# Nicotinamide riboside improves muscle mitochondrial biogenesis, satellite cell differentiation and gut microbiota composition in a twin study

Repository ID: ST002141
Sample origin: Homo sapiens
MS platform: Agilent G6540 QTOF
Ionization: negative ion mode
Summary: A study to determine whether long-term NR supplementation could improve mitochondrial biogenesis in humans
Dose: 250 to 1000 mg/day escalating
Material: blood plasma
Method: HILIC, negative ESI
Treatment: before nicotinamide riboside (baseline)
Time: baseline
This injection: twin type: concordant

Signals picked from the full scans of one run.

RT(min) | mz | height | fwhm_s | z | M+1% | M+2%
9.93 | 438.999 | 8.4e2 | 10 | - | - | -
9.94 | 470.992 | 8.8e2 | 15 | - | - | -
9.94 | 376.992 | 8.4e2 | 27 | - | - | -
9.94 | 174.956 | 8.2e2 | 9 | - | - | -
9.95 | 324.993 | 1.0e3 | 10 | - | - | -
9.95 | 408.993 | 9.9e2 | 43 | - | - | -
9.96 | 322.997 | 8.9e2 | 7 | - | - | -
9.96 | 504.997 | 8.3e2 | 5 | - | - | -
9.97 | 358.994 | 9.6e2 | 19 | - | - | -
9.98 | 334.995 | 9.2e2 | 12 | - | - | -
9.98 | 482.992 | 8.6e2 | 10 | - | - | -
9.99 | 516.995 | 9.3e2 | 37 | - | - | -
9.99 | 372.996 | 8.6e2 | 6 | - | - | -
9.99 | 396.998 | 8.0e2 | 5 | - | - | -
10.00 | 623.001 | 8.0e2 | 24 | - | - | -
10.01 | 507.002 | 8.1e2 | 13 | - | - | -
10.02 | 380.994 | 8.9e2 | 2 | - | - | -
10.02 | 564.992 | 8.7e2 | 4 | - | - | -
10.02 | 761.005 | 8.4e2 | 10 | - | - | -
10.02 | 478.994 | 8.2e2 | 7 | - | - | -
10.03 | 386.991 | 9.3e2 | 8 | - | - | -
10.03 | 675.008 | 8.8e2 | 16 | - | - | -
10.03 | 404.999 | 8.7e2 | 14 | - | - | -
10.04 | 119.036 | 1.1e3 | 5 | - | - | -
10.05 | 488.992 | 8.1e2 | 8 | - | - | -
10.05 | 296.996 | 7.9e2 | 6 | - | - | -
10.06 | 294.985 | 1.1e3 | 19 | - | - | -
10.07 | 496.994 | 7.9e2 | 6 | - | - | -
10.09 | 418.993 | 9.6e2 | 20 | - | - | -
10.09 | 707.002 | 7.9e2 | 26 | - | - | -
10.10 | 483.002 | 8.5e2 | 3 | - | - | -
10.10 | 344.983 | 8.3e2 | 15 | - | - | -
10.11 | 226.995 | 1.2e3 | 10 | - | - | -
10.11 | 605.000 | 8.3e2 | 24 | - | - | -
10.11 | 598.999 | 8.0e2 | 40 | - | - | -
10.12 | 697.001 | 9.9e2 | 10 | - | - | -
10.12 | 294.987 | 9.3e2 | 4 | - | - | -
10.13 | 368.995 | 9.3e2 | 21 | - | - | -
10.15 | 356.996 | 1.1e3 | 34 | - | - | -
10.15 | 434.992 | 8.8e2 | 12 | - | - | -
10.16 | 382.999 | 8.8e2 | 5 | - | - | -
10.16 | 777.002 | 8.2e2 | 12 | - | - | -
10.16 | 522.998 | 8.0e2 | 21 | - | - | -
10.17 | 693.011 | 8.7e2 | 5 | - | - | -
10.20 | 358.996 | 1.0e3 | 9 | - | - | -
10.20 | 268.987 | 9.8e2 | 27 | - | - | -
10.20 | 455.005 | 8.0e2 | 2 | - | - | -
10.20 | 587.001 | 8.0e2 | 6 | - | - | -
10.22 | 532.995 | 8.9e2 | 6 | - | - | -
10.23 | 344.980 | 1.0e3 | 6 | - | - | -
10.23 | 416.995 | 8.5e2 | 19 | - | - | -
10.26 | 1033.993 | 1.0e3 | 9 | - | - | -
10.26 | 530.997 | 8.3e2 | 34 | - | - | -
10.28 | 472.996 | 9.1e2 | 17 | - | - | -
10.28 | 368.994 | 8.0e2 | 10 | - | - | -
10.29 | 338.995 | 8.9e2 | 3 | - | - | -
10.29 | 376.988 | 8.8e2 | 2 | - | - | -
10.30 | 418.991 | 8.9e2 | 10 | - | - | -
10.31 | 488.994 | 9.1e2 | 23 | - | - | -
10.31 | 456.996 | 8.7e2 | 26 | - | - | -
10.33 | 564.995 | 8.3e2 | 15 | - | - | -
10.34 | 740.997 | 7.9e2 | 9 | - | - | -
10.36 | 506.994 | 8.4e2 | 19 | - | - | -
10.36 | 380.998 | 8.3e2 | 4 | - | - | -
10.36 | 400.999 | 8.3e2 | 9 | - | - | -
10.37 | 374.990 | 9.9e2 | 10 | - | - | -
10.37 | 660.998 | 9.7e2 | 33 | - | - | -
10.37 | 440.995 | 8.4e2 | 31 | - | - | -
10.38 | 318.988 | 1.0e3 | 13 | - | - | -
10.38 | 570.997 | 8.1e2 | 23 | - | - | -
10.39 | 472.999 | 9.8e2 | 15 | - | - | -
10.41 | 390.997 | 8.1e2 | 7 | - | - | -
10.42 | 230.987 | 1.1e3 | 10 | - | - | -
10.42 | 554.996 | 9.5e2 | 15 | - | - | -
10.42 | 444.988 | 8.0e2 | 9 | - | - | -
10.43 | 547.000 | 8.9e2 | 26 | - | - | -
10.43 | 400.991 | 8.5e2 | 19 | - | - | -
10.44 | 452.992 | 8.3e2 | 12 | - | - | -
10.45 | 180.989 | 1.2e3 | 19 | - | - | -
10.45 | 376.985 | 8.6e2 | 5 | - | - | -
10.45 | 657.002 | 7.9e2 | 16 | - | - | -
10.47 | 394.994 | 8.0e2 | 4 | - | - | -
10.49 | 498.997 | 9.3e2 | 14 | - | - | -
10.49 | 569.001 | 8.5e2 | 12 | - | - | -
10.49 | 154.974 | 8.3e2 | 16 | - | - | -
10.49 | 572.997 | 8.3e2 | 38 | - | - | -
10.51 | 346.996 | 1.1e3 | 25 | - | - | -
10.51 | 280.985 | 8.3e2 | 29 | - | - | -
10.52 | 432.997 | 1.0e3 | 28 | - | - | -
10.53 | 318.983 | 9.5e2 | 6 | - | - | -
10.53 | 482.997 | 8.8e2 | 21 | - | - | -
10.53 | 302.986 | 8.5e2 | 2 | - | - | -
10.53 | 500.995 | 8.1e2 | 4 | - | - | -
10.53 | 582.997 | 8.0e2 | 35 | - | - | -
10.54 | 438.995 | 8.2e2 | 27 | - | - | -
10.56 | 344.984 | 1.2e3 | 9 | - | - | -
10.56 | 226.994 | 9.8e2 | 29 | - | - | -
10.57 | 102.976 | 1.2e3 | 22 | - | - | -
10.57 | 356.988 | 8.9e2 | 6 | - | - | -
10.57 | 577.001 | 8.3e2 | 11 | - | - | -
10.57 | 587.003 | 8.0e2 | 10 | - | - | -
10.58 | 536.997 | 8.1e2 | 11 | - | - | -
10.59 | 390.993 | 8.9e2 | 6 | - | - | -
10.62 | 368.988 | 8.9e2 | 7 | - | - | -
10.62 | 482.994 | 8.5e2 | 9 | - | - | -
10.62 | 466.997 | 8.0e2 | 13 | - | - | -
10.62 | 396.987 | 7.9e2 | 7 | - | - | -
10.63 | 321.000 | 9.5e2 | 4 | - | - | -
10.63 | 366.996 | 9.2e2 | 13 | - | - | -
10.63 | 630.996 | 8.3e2 | 4 | - | - | -
10.64 | 350.991 | 1.0e3 | 21 | - | - | -
10.64 | 240.992 | 8.2e2 | 15 | - | - | -
10.64 | 406.995 | 8.1e2 | 29 | - | - | -
10.64 | 516.992 | 8.0e2 | 29 | - | - | -
10.65 | 478.996 | 9.6e2 | 39 | - | - | -
10.65 | 318.990 | 9.4e2 | 8 | - | - | -
10.65 | 392.998 | 8.4e2 | 7 | - | - | -
10.65 | 408.995 | 8.3e2 | 32 | - | - | -
10.66 | 384.997 | 8.6e2 | 7 | - | - | -
10.66 | 292.987 | 8.3e2 | 12 | - | - | -
10.66 | 342.986 | 8.2e2 | 6 | - | - | -
10.68 | 314.987 | 1.1e3 | 6 | - | - | -
10.69 | 538.991 | 8.6e2 | 10 | - | - | -
10.70 | 485.002 | 9.8e2 | 9 | - | - | -
10.72 | 356.998 | 1.1e3 | 7 | - | - | -
10.72 | 338.995 | 8.9e2 | 8 | - | - | -
10.75 | 420.998 | 1.0e3 | 9 | - | - | -
10.77 | 450.992 | 8.7e2 | 17 | - | - | -
10.78 | 565.000 | 8.5e2 | 23 | - | - | -
10.78 | 300.994 | 8.5e2 | 7 | - | - | -
10.78 | 567.001 | 8.2e2 | 9 | - | - | -
10.81 | 332.995 | 9.0e2 | 4 | - | - | -
10.81 | 664.996 | 8.4e2 | 13 | - | - | -
10.82 | 256.988 | 1.1e3 | 3 | - | - | -
10.82 | 268.988 | 1.0e3 | 7 | - | - | -
10.83 | 402.994 | 1.1e3 | 4 | - | - | -
10.83 | 356.996 | 1.0e3 | 9 | - | - | -
10.84 | 244.985 | 1.2e3 | 6 | - | - | -
10.84 | 314.992 | 8.6e2 | 21 | - | - | -
10.86 | 414.996 | 9.0e2 | 7 | - | - | -
10.86 | 627.000 | 8.2e2 | 8 | - | - | -
10.87 | 378.998 | 8.4e2 | 6 | - | - | -
10.87 | 665.009 | 8.1e2 | 4 | - | - | -
10.87 | 701.005 | 8.0e2 | 15 | - | - | -
10.88 | 530.998 | 9.2e2 | 12 | - | - | -
10.88 | 418.994 | 8.9e2 | 23 | - | - | -
10.88 | 426.987 | 8.1e2 | 5 | - | - | -
10.88 | 815.004 | 7.9e2 | 11 | - | - | -
10.89 | 372.997 | 1.0e3 | 13 | - | - | -
10.89 | 236.983 | 8.2e2 | 3 | - | - | -
10.89 | 663.005 | 8.1e2 | 16 | - | - | -
10.89 | 891.004 | 7.9e2 | 6 | - | - | -
10.90 | 516.997 | 1.1e3 | 10 | - | - | -
10.90 | 489.001 | 9.0e2 | 6 | - | - | -
10.90 | 444.995 | 8.9e2 | 8 | - | - | -
10.90 | 398.998 | 8.8e2 | 7 | - | - | -
10.90 | 510.992 | 8.3e2 | 7 | - | - | -
10.91 | 390.993 | 1.2e3 | 13 | - | - | -
10.91 | 322.992 | 1.0e3 | 9 | - | - | -
10.91 | 486.997 | 1.0e3 | 9 | - | - | -
10.91 | 474.991 | 9.3e2 | 15 | - | - | -
10.91 | 820.999 | 8.5e2 | 17 | - | - | -
10.91 | 547.003 | 7.9e2 | 4 | - | - | -
10.92 | 388.994 | 1.0e3 | 12 | - | - | -
10.92 | 446.999 | 8.8e2 | 11 | - | - | -
10.92 | 250.993 | 8.3e2 | 4 | - | - | -
10.93 | 789.010 | 9.6e2 | 15 | - | - | -
10.93 | 494.993 | 9.4e2 | 6 | - | - | -
10.93 | 386.993 | 9.2e2 | 14 | - | - | -
10.93 | 512.994 | 8.6e2 | 15 | - | - | -
10.93 | 222.999 | 8.6e2 | 9 | - | - | -
10.93 | 711.006 | 8.5e2 | 6 | 1 | 59 | -
10.94 | 567.000 | 9.3e2 | 4 | - | - | -
10.94 | 727.002 | 8.4e2 | 11 | - | - | -
10.94 | 612.996 | 8.1e2 | 9 | - | - | -
10.94 | 298.993 | 8.0e2 | 15 | - | - | -
10.94 | 460.995 | 8.0e2 | 11 | - | - | -
10.95 | 392.993 | 1.2e3 | 6 | - | - | -
10.95 | 386.987 | 1.2e3 | 7 | - | - | -
10.95 | 450.996 | 1.1e3 | 11 | - | - | -
10.95 | 422.999 | 9.9e2 | 12 | - | - | -
10.95 | 322.999 | 9.9e2 | 6 | - | - | -
10.95 | 362.990 | 9.4e2 | 7 | - | - | -
10.95 | 457.000 | 9.1e2 | 4 | - | - | -
10.95 | 424.992 | 8.8e2 | 7 | - | - | -
10.95 | 887.005 | 8.8e2 | 11 | - | - | -
10.96 | 631.004 | 1.2e3 | 9 | - | - | -
10.96 | 306.997 | 9.9e2 | 16 | - | - | -
10.96 | 653.000 | 9.7e2 | 7 | - | - | -
10.96 | 691.005 | 9.5e2 | 7 | - | - | -
10.96 | 346.996 | 9.0e2 | 7 | - | - | -
10.96 | 734.993 | 8.9e2 | 5 | - | - | -
10.97 | 338.996 | 1.2e3 | 18 | - | - | -
10.97 | 610.999 | 1.2e3 | 18 | - | - | -
10.97 | 392.988 | 1.1e3 | 8 | - | - | -
10.97 | 478.994 | 9.7e2 | 8 | - | - | -
10.97 | 262.994 | 9.7e2 | 17 | - | - | -
10.97 | 568.995 | 9.5e2 | 12 | - | - | -
10.97 | 542.997 | 9.1e2 | 16 | - | - | -
10.97 | 288.996 | 7.9e2 | 12 | - | - | -
10.98 | 709.001 | 1.2e3 | 21 | - | - | -
10.98 | 544.994 | 1.0e3 | 15 | - | - | -
10.98 | 370.994 | 1.0e3 | 11 | - | - | -
10.98 | 622.996 | 1.0e3 | 14 | - | - | -
10.98 | 410.995 | 1.0e3 | 12 | - | - | -
10.98 | 620.999 | 9.7e2 | 12 | - | - | -
10.98 | 519.000 | 9.5e2 | 4 | - | - | -
10.98 | 292.989 | 9.0e2 | 14 | - | - | -
10.98 | 286.994 | 8.8e2 | 12 | - | - | -
10.98 | 816.997 | 8.2e2 | 11 | - | - | -
10.99 | 296.998 | 1.1e3 | 5 | - | - | -
10.99 | 332.995 | 1.1e3 | 6 | - | - | -
10.99 | 642.999 | 9.1e2 | 15 | - | - | -
10.99 | 667.007 | 8.9e2 | 2 | - | - | -
10.99 | 304.992 | 8.3e2 | 9 | - | - | -
11.00 | 711.006 | 9.6e2 | 8 | - | - | -
11.00 | 242.989 | 9.2e2 | 22 | - | - | -
11.01 | 844.998 | 1.2e3 | 15 | - | - | -
11.01 | 677.002 | 1.1e3 | 17 | - | - | -
11.01 | 362.997 | 1.0e3 | 7 | - | - | -
11.01 | 380.995 | 9.6e2 | 18 | - | - | -
11.01 | 404.992 | 9.4e2 | 9 | - | - | -
11.01 | 771.007 | 8.5e2 | 9 | - | - | -
11.01 | 863.005 | 8.3e2 | 25 | - | - | -
11.02 | 484.995 | 1.2e3 | 9 | - | - | -
11.02 | 540.998 | 1.2e3 | 9 | - | - | -
11.02 | 392.993 | 1.1e3 | 4 | - | - | -
11.02 | 414.992 | 9.5e2 | 7 | - | - | -
11.02 | 693.000 | 9.4e2 | 6 | - | - | -
11.02 | 717.002 | 8.7e2 | 23 | - | - | -
11.02 | 801.002 | 8.7e2 | 8 | - | - | -
11.02 | 649.001 | 8.4e2 | 10 | - | - | -
11.02 | 290.992 | 8.3e2 | 4 | - | - | -
11.03 | 396.996 | 1.2e3 | 16 | - | - | -
11.03 | 490.996 | 1.2e3 | 20 | - | - | -
11.03 | 746.998 | 1.2e3 | 20 | - | - | -
11.03 | 506.998 | 1.2e3 | 19 | - | - | -
11.03 | 531.003 | 1.1e3 | 6 | - | - | -
11.03 | 320.998 | 1.0e3 | 13 | - | - | -
11.03 | 601.001 | 1.0e3 | 22 | - | - | -
11.03 | 590.998 | 9.9e2 | 15 | - | - | -
11.03 | 773.001 | 9.7e2 | 24 | - | - | -
11.03 | 803.003 | 9.5e2 | 24 | - | - | -
11.03 | 664.995 | 9.4e2 | 5 | - | - | -
11.03 | 508.988 | 9.3e2 | 5 | - | - | -
11.03 | 852.995 | 9.0e2 | 7 | - | - | -
11.03 | 764.999 | 8.8e2 | 21 | - | - | -
11.03 | 208.984 | 8.3e2 | 8 | - | - | -
11.04 | 588.996 | 1.2e3 | 24 | - | - | -
11.04 | 428.994 | 1.2e3 | 18 | - | - | -
11.04 | 594.991 | 1.2e3 | 5 | - | - | -
11.04 | 416.997 | 1.1e3 | 34 | - | - | -
11.04 | 622.997 | 1.0e3 | 12 | - | - | -
11.04 | 412.995 | 9.9e2 | 17 | - | - | -
11.04 | 802.990 | 8.3e2 | 6 | - | - | -
11.04 | 849.000 | 8.2e2 | 24 | - | - | -
11.05 | 444.983 | 1.3e3 | 4 | - | - | -
11.05 | 430.994 | 1.1e3 | 9 | - | - | -
11.05 | 713.001 | 1.0e3 | 10 | - | - | -
11.05 | 739.005 | 8.5e2 | 17 | - | - | -
11.06 | 322.993 | 9.5e2 | 9 | - | - | -
11.06 | 753.010 | 9.1e2 | 7 | - | - | -
11.07 | 480.997 | 1.2e3 | 13 | - | - | -
11.07 | 658.995 | 1.1e3 | 6 | - | - | -
11.07 | 334.992 | 1.1e3 | 7 | - | - | -
11.07 | 714.993 | 1.0e3 | 10 | - | - | -
11.07 | 236.981 | 9.5e2 | 3 | - | - | -
11.07 | 592.997 | 9.3e2 | 16 | - | - | -
11.07 | 759.005 | 9.1e2 | 22 | - | - | -
11.07 | 823.008 | 8.9e2 | 10 | - | - | -
11.07 | 801.009 | 8.6e2 | 10 | - | - | -
11.07 | 905.008 | 8.3e2 | 32 | - | - | -
11.08 | 448.995 | 1.2e3 | 12 | - | - | -
11.08 | 653.000 | 1.2e3 | 15 | - | - | -
11.08 | 316.990 | 1.1e3 | 21 | - | - | -
11.08 | 180.990 | 1.1e3 | 61 | - | - | -
11.08 | 250.992 | 1.1e3 | 2 | - | - | -
11.08 | 674.999 | 1.0e3 | 25 | - | - | -
11.08 | 336.992 | 9.8e2 | 7 | - | - | -
11.08 | 1013.011 | 8.8e2 | 21 | - | - | -
11.08 | 709.010 | 8.5e2 | 4 | - | - | -
11.08 | 817.011 | 8.4e2 | 11 | - | - | -
11.08 | 1009.009 | 8.2e2 | 18 | - | - | -
11.09 | 558.997 | 1.2e3 | 33 | - | - | -
11.09 | 394.987 | 1.2e3 | 16 | - | - | -
11.09 | 370.999 | 1.2e3 | 9 | - | - | -
11.09 | 292.986 | 1.2e3 | 4 | - | - | -
11.09 | 302.989 | 1.1e3 | 29 | - | - | -
11.09 | 797.003 | 1.1e3 | 39 | - | - | -
11.09 | 596.997 | 1.1e3 | 17 | - | - | -
11.09 | 576.997 | 1.0e3 | 27 | - | - | -
11.09 | 334.988 | 9.7e2 | 6 | - | - | -
11.09 | 813.002 | 9.2e2 | 36 | - | - | -
11.10 | 372.995 | 1.2e3 | 6 | - | - | -
11.10 | 613.000 | 1.1e3 | 9 | - | - | -
11.10 | 677.000 | 1.1e3 | 3 | - | - | -
11.11 | 550.996 | 1.2e3 | 21 | - | - | -
11.11 | 783.006 | 1.1e3 | 10 | - | - | -
11.11 | 426.993 | 1.1e3 | 26 | - | - | -
11.11 | 795.002 | 1.0e3 | 36 | - | - | -
11.11 | 693.007 | 9.2e2 | 4 | - | - | -
11.11 | 670.997 | 8.5e2 | 18 | - | - | -
11.12 | 434.998 | 1.2e3 | 6 | - | - | -
11.12 | 570.997 | 1.2e3 | 52 | - | - | -
11.12 | 546.998 | 1.1e3 | 13 | - | - | -
11.12 | 540.991 | 1.1e3 | 6 | - | - | -
11.12 | 304.997 | 9.6e2 | 4 | - | - | -
11.12 | 320.995 | 9.5e2 | 12 | - | - | -
11.12 | 478.993 | 8.4e2 | 7 | - | - | -
11.12 | 941.007 | 7.9e2 | 35 | - | - | -
11.13 | 725.002 | 1.1e3 | 23 | - | - | -
11.13 | 322.997 | 1.0e3 | 5 | - | - | -
11.13 | 712.995 | 9.3e2 | 4 | - | - | -
11.13 | 352.993 | 9.0e2 | 16 | - | - | -
11.13 | 889.004 | 9.0e2 | 70 | - | - | -
11.13 | 820.994 | 8.1e2 | 6 | - | - | -
11.13 | 192.991 | 8.1e2 | 18 | - | - | -
11.13 | 286.995 | 8.0e2 | 3 | - | - | -
11.14 | 651.000 | 1.1e3 | 33 | - | - | -
11.14 | 683.001 | 1.1e3 | 26 | - | - | -
11.14 | 320.999 | 1.1e3 | 10 | - | - | -
11.14 | 774.995 | 1.1e3 | 5 | - | - | -
11.14 | 646.994 | 1.1e3 | 13 | - | - | -
11.14 | 753.001 | 1.0e3 | 22 | - | - | -
11.14 | 617.004 | 9.8e2 | 5 | - | - | -
11.14 | 763.000 | 9.7e2 | 24 | - | - | -
11.15 | 364.992 | 1.1e3 | 21 | - | - | -
11.15 | 463.000 | 1.1e3 | 17 | - | - | -
11.15 | 640.999 | 1.1e3 | 28 | - | - | -
11.15 | 398.995 | 1.0e3 | 7 | - | - | -
11.15 | 707.003 | 9.9e2 | 13 | - | - | -
11.15 | 685.001 | 9.5e2 | 6 | - | - | -
11.15 | 903.010 | 8.9e2 | 29 | - | - | -
11.15 | 691.001 | 8.9e2 | 8 | - | - | -
11.15 | 246.982 | 8.1e2 | 12 | - | - | -
11.16 | 506.992 | 1.2e3 | 7 | - | - | -
11.16 | 600.992 | 1.2e3 | 16 | - | - | -
11.16 | 514.999 | 1.2e3 | 24 | - | - | -
11.16 | 630.997 | 1.1e3 | 17 | - | - | -
11.16 | 667.001 | 1.1e3 | 50 | - | - | -
11.16 | 380.998 | 1.1e3 | 10 | - | - | -
11.16 | 686.995 | 1.1e3 | 18 | - | - | -
11.16 | 462.994 | 1.1e3 | 10 | - | - | -
11.16 | 843.004 | 1.0e3 | 21 | - | - | -
11.16 | 809.007 | 9.9e2 | 51 | - | - | -
11.16 | 282.995 | 9.7e2 | 7 | - | - | -
11.16 | 859.005 | 9.1e2 | 20 | - | - | -
11.16 | 873.003 | 8.9e2 | 14 | - | - | -
11.16 | 927.005 | 8.8e2 | 18 | - | - | -
11.16 | 845.008 | 8.6e2 | 3 | - | - | -
11.17 | 410.991 | 1.2e3 | 9 | - | - | -
11.17 | 594.997 | 1.2e3 | 9 | - | - | -
11.17 | 486.999 | 1.1e3 | 6 | - | - | -
11.17 | 354.997 | 1.0e3 | 10 | - | - | -
11.17 | 460.994 | 9.8e2 | 13 | - | - | -
11.17 | 292.989 | 9.4e2 | 10 | - | - | -
11.17 | 592.995 | 8.5e2 | 4 | - | - | -
11.17 | 855.003 | 8.4e2 | 20 | - | - | -
11.18 | 793.003 | 1.2e3 | 55 | - | - | -
11.18 | 278.990 | 9.7e2 | 31 | - | - | -
11.18 | 671.005 | 9.7e2 | 7 | - | - | -
11.18 | 783.005 | 9.6e2 | 28 | - | - | -
11.18 | 791.009 | 8.6e2 | 16 | - | - | -
11.18 | 933.010 | 8.0e2 | 14 | - | - | -
11.19 | 113.989 | 1.2e3 | 13 | - | - | -
11.19 | 679.001 | 1.1e3 | 57 | - | - | -
11.19 | 761.000 | 1.1e3 | 10 | - | - | -
11.19 | 637.000 | 1.1e3 | 17 | - | - | -
11.19 | 340.983 | 8.9e2 | 5 | - | - | -
11.19 | 917.003 | 8.3e2 | 12 | - | - | -
11.20 | 300.993 | 1.2e3 | 24 | - | - | -
11.20 | 496.998 | 1.2e3 | 32 | - | - | -
11.20 | 342.990 | 1.2e3 | 20 | - | - | -
11.20 | 507.000 | 1.2e3 | 5 | - | - | -
11.20 | 579.000 | 1.1e3 | 36 | - | - | -
11.20 | 719.001 | 1.1e3 | 37 | - | - | -
11.20 | 330.988 | 1.1e3 | 6 | - | - | -
11.20 | 879.006 | 8.3e2 | 24 | - | - | -
11.20 | 817.003 | 8.1e2 | 18 | - | - | -
11.21 | 442.995 | 1.2e3 | 24 | - | - | -
11.21 | 611.003 | 1.2e3 | 13 | - | - | -
11.21 | 511.003 | 1.2e3 | 6 | - | - | -
11.21 | 751.005 | 1.1e3 | 41 | - | - | -
11.21 | 729.010 | 1.0e3 | 4 | - | - | -
11.21 | 849.006 | 9.4e2 | 56 | - | - | -
11.21 | 831.005 | 9.4e2 | 23 | - | - | -
11.21 | 684.995 | 8.5e2 | 3 | - | - | -
11.21 | 310.990 | 8.1e2 | 4 | - | - | -
11.22 | 663.002 | 1.2e3 | 29 | - | - | -
11.22 | 372.994 | 1.2e3 | 5 | - | - | -
11.22 | 703.001 | 1.1e3 | 54 | - | - | -
11.22 | 624.998 | 1.1e3 | 28 | - | - | -
11.22 | 370.994 | 1.1e3 | 15 | - | - | -
11.22 | 665.000 | 9.7e2 | 29 | - | - | -
11.23 | 346.994 | 1.2e3 | 76 | - | - | -
11.23 | 584.999 | 1.2e3 | 20 | - | - | -
11.23 | 911.007 | 8.8e2 | 30 | - | - | -
11.23 | 851.009 | 8.7e2 | 21 | - | - | -
11.24 | 414.995 | 1.2e3 | 4 | - | - | -
11.24 | 819.005 | 1.2e3 | 24 | - | - | -
